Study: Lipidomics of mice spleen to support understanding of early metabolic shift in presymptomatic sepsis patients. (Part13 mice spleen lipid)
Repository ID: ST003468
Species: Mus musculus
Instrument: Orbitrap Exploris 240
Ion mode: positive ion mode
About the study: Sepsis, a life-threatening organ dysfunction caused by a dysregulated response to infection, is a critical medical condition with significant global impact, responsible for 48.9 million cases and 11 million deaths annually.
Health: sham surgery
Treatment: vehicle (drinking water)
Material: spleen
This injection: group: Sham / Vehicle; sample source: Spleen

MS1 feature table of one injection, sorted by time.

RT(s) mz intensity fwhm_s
833 692.619 1.8e6 4
833 1444.382 1.4e6 3
833 789.685 1.0e6 4
833 1324.322 8.8e5 7
833 337.274 7.6e5 3
833 766.655 6.2e5 3
833 629.553 6.0e5 6
833 647.562 4.4e5 3
833 1297.343 4.2e5 3
833 468.389 3.5e5 14
833 822.623 3.5e5 3
833 922.772 3.5e5 5
833 1082.255 3.9e6 3
833 1054.222 2.2e6 3
833 706.635 1.6e6 3
833 1068.240 1.2e6 3
833 1053.209 8.4e5 3
833 1052.208 6.3e5 3
833 304.300 3.7e5 14
833 228.105 3.7e5 14
834 698.255 3.1e6 3
834 1210.273 7.2e5 3
834 1340.335 6.8e5 5
834 1288.270 6.0e5 5
834 1333.223 4.9e5 3
834 699.256 2.4e6 3
834 722.528 1.8e6 21
834 684.570 1.7e6 3
834 808.621 1.4e6 3
834 705.688 1.2e6 3
835 620.598 2.1e6 3
835 827.700 1.3e6 5
835 1343.335 9.0e5 9
835 739.553 5.8e5 16
836 227.450 9.7e5 5
836 1261.372 4.1e6 4
836 1221.199 3.9e6 3
836 1223.529 3.8e6 3
836 359.029 3.5e6 5
836 203.086 2.9e6 5
836 355.070 2.9e6 5
836 1311.195 2.7e6 4
836 1247.356 2.5e6 4
836 1368.261 2.3e6 4
836 285.010 2.2e6 3
836 1224.194 2.0e6 3
836 1310.196 2.0e6 4
836 268.978 1.8e6 5
836 1206.324 1.7e6 3
836 1087.324 1.1e6 3
836 305.092 1.1e6 3
836 429.089 1.1e6 5
836 305.841 1.0e6 3
836 305.342 1.0e6 3
836 445.120 7.2e5 5
836 751.562 5.9e5 8
837 1185.304 2.7e6 3
837 299.062 2.1e6 6
837 1163.284 2.0e6 5
837 1188.311 1.6e6 3
837 1366.258 1.2e6 5
837 1088.320 1.2e6 3
837 823.667 1.0e6 4
837 305.591 1.0e6 3
837 1235.360 1.0e6 5
837 371.101 9.7e5 8
837 225.043 8.7e5 5
837 305.081 8.6e5 3
838 1140.208 1.0e6 5
838 1142.206 8.6e5 5
838 1388.289 8.5e5 8
838 1073.307 1.1e6 7
839 1083.377 2.6e6 3
839 1082.376 2.3e6 3
839 936.306 2.1e6 3
839 1264.207 1.8e6 3
839 1164.285 1.8e6 5
839 964.254 1.7e6 2
839 963.251 1.6e6 2
839 1242.171 1.6e6 3
839 999.288 1.5e6 3
839 1279.224 1.4e6 3
839 998.289 1.4e6 4
839 828.649 1.2e6 3
839 1081.362 1.1e6 3
839 1284.274 1.1e6 17
839 1447.258 1.1e6 10
839 709.515 1.1e6 14
839 1354.256 1.0e6 4
839 1001.288 8.6e5 4
839 1166.281 7.3e5 3
839 1026.316 6.9e5 3
839 1342.337 6.9e5 8
839 833.606 5.8e5 3
839 665.461 5.0e5 12
839 1281.313 4.7e5 5
840 1112.339 2.9e6 3
840 982.295 2.2e6 3
840 564.645 1.1e6 3
840 1372.362 8.5e5 10
